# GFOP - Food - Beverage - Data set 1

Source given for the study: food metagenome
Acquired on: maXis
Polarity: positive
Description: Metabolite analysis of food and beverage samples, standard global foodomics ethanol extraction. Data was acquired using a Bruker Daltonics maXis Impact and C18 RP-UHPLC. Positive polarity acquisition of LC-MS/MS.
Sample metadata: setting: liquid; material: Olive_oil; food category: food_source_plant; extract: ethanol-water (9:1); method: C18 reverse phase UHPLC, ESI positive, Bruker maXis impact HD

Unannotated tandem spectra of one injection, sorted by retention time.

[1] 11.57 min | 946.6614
133.0869  12%, 177.1142  6%, 245.2270  15%, 263.2376  18%, 307.2639  100%, 308.2671  17%, 663.3691  8%, 685.3798  8%, 816.9964  6%, 946.6594  39%

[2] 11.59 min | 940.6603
133.0851  13%, 245.2265  14%, 263.2377  25%, 307.2632  100%, 308.2637  18%, 309.2798  9%, 816.4901  13%, 816.9976  10%, 938.2019  9%, 940.6525  43%

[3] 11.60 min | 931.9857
133.0849  14%, 177.1140  8%, 245.2217  11%, 263.2358  19%, 307.2634  100%, 308.2676  21%, 309.2726  7%, 663.3582  10%, 816.5004  7%, 931.9829  45%

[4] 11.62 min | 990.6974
133.0852  11%, 177.1171  7%, 245.2261  18%, 263.2365  25%, 307.2629  100%, 308.2643  23%, 309.2767  11%, 729.4091  8%, 883.0362  7%, 990.6863  33%

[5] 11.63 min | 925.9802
133.0856  10%, 245.2249  8%, 263.2386  23%, 307.2644  100%, 308.2669  20%, 663.3702  8%, 794.4818  15%, 794.9891  8%, 816.4961  7%, 925.9823  55%

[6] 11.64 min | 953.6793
133.0845  9%, 245.2256  15%, 263.2366  24%, 307.2635  100%, 308.2650  24%, 309.2773  10%, 838.5099  13%, 839.0114  13%, 860.5280  10%, 951.6654  10%

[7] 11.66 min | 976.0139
133.0889  12%, 177.1113  12%, 245.2274  17%, 263.2362  34%, 307.2625  100%, 308.2674  26%, 707.8926  9%, 972.7194  9%, 973.2277  9%, 976.0098  65%

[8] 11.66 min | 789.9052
184.0728  13%, 245.2239  17%, 263.2379  14%, 307.2626  100%, 308.2675  26%, 537.3310  23%, 677.4548  25%, 677.9485  14%, 678.4566  11%, 789.9019  79%

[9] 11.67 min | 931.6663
109.1007  7%, 133.0873  11%, 245.2244  15%, 263.2349  19%, 307.2639  100%, 308.2642  24%, 309.2822  7%, 794.4847  7%, 929.1477  9%, 931.6580  35%

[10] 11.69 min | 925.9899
133.0858  11%, 245.2252  16%, 263.2367  30%, 307.2638  100%, 308.2666  25%, 309.2785  10%, 663.3676  8%, 794.9865  15%, 922.6478  10%, 925.9811  55%

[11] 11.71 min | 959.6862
133.0848  9%, 245.2287  12%, 263.2375  24%, 307.2632  100%, 308.2679  28%, 955.6652  31%, 956.0048  40%, 956.3354  30%, 956.6708  20%, 957.0029  11%

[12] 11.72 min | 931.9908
133.0868  12%, 245.2262  18%, 263.2376  20%, 307.2630  100%, 308.2687  30%, 309.2763  10%, 663.3648  7%, 794.9841  9%, 816.9996  6%, 931.9839  38%

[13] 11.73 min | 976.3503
133.0840  13%, 245.2288  18%, 263.2373  29%, 307.2630  100%, 308.2656  23%, 309.2755  9%, 707.3865  11%, 973.2131  9%, 974.7404  39%, 976.3479  47%

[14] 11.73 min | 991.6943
133.0870  7%, 177.1106  9%, 245.2273  16%, 263.2367  28%, 307.2633  100%, 308.2672  19%, 309.2796  11%, 839.0102  7%, 989.6549  7%, 991.6884  24%

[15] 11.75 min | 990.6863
133.0845  12%, 163.1479  6%, 177.1145  6%, 263.2394  22%, 264.2411  7%, 307.2638  100%, 308.2650  22%, 729.4070  7%, 882.5298  6%, 990.6898  47%

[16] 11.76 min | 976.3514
133.0887  13%, 245.2253  15%, 263.2381  28%, 307.2633  100%, 308.2666  11%, 707.9053  7%, 973.2192  8%, 973.7037  12%, 974.7393  49%, 976.3474  42%

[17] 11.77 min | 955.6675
133.0867  14%, 263.2381  18%, 307.2632  100%, 308.2672  20%, 838.5091  13%, 839.0098  10%, 952.7263  12%, 953.2260  25%, 953.7328  16%, 955.6631  36%

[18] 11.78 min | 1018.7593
245.2299  15%, 263.2383  36%, 307.2639  100%, 308.2673  26%, 1014.7089  23%, 1015.0347  25%, 1015.3821  25%, 1016.7446  25%, 1017.2418  31%, 1018.7659  76%

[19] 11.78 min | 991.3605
133.0862  12%, 239.1467  6%, 245.2259  12%, 263.2362  29%, 307.2627  100%, 308.2668  23%, 729.4108  5%, 883.0459  7%, 883.5411  6%, 991.3558  37%

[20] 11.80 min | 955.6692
133.0871  12%, 263.2355  18%, 307.2642  100%, 308.2664  23%, 838.5132  13%, 839.0059  13%, 952.7211  17%, 953.2299  23%, 953.7275  23%, 955.6704  43%

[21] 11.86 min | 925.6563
133.0877  11%, 245.2272  15%, 263.2380  25%, 307.2637  100%, 308.2678  18%, 309.2719  9%, 794.4858  11%, 794.9860  11%, 922.6620  9%, 925.6522  33%

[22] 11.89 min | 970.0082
133.0849  11%, 245.2244  13%, 263.2396  24%, 264.2431  9%, 307.2635  100%, 308.2666  21%, 860.5149  10%, 861.0256  8%, 861.5234  9%, 970.0054  39%

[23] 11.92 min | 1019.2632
133.0863  11%, 263.2373  30%, 307.2621  100%, 309.2746  11%, 1015.3746  14%, 1015.7139  14%, 1016.7396  27%, 1017.2477  31%, 1017.7415  16%, 1019.2692  93%

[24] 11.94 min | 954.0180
133.0858  9%, 245.2261  11%, 263.2348  25%, 307.2619  100%, 308.2668  22%, 309.2789  12%, 838.5071  14%, 839.0124  8%, 951.3236  8%, 951.6800  9%

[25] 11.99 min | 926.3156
133.0867  11%, 245.2289  18%, 263.2375  17%, 307.2637  100%, 308.2666  26%, 794.4851  11%, 794.9738  10%, 816.9944  10%, 922.6495  8%, 926.3207  58%

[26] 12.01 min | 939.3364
245.2273  13%, 263.2375  25%, 307.2634  100%, 308.2649  24%, 685.3760  10%, 816.4960  9%, 816.9927  8%, 936.6478  12%, 937.0118  7%, 937.6971  17%

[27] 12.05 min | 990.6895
89.0603  11%, 133.0880  7%, 195.1238  7%, 245.2254  11%, 246.2308  7%, 263.2363  21%, 307.2633  100%, 308.2667  20%, 309.2741  10%, 990.6862  54%

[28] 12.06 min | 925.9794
133.0889  14%, 245.2272  12%, 263.2381  14%, 307.2632  100%, 308.2689  26%, 309.2731  10%, 794.4778  12%, 794.9808  8%, 816.4989  12%, 925.9818  47%

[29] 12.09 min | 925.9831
95.0893  8%, 245.2273  21%, 263.2378  27%, 307.2641  100%, 308.2668  26%, 309.2755  8%, 794.4863  14%, 794.9853  10%, 922.6534  9%, 925.9843  70%

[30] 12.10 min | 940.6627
133.0855  12%, 245.2258  12%, 263.2360  21%, 307.2637  100%, 308.2672  21%, 816.4935  14%, 816.9980  15%, 937.6932  15%, 938.1955  10%, 940.6572  58%
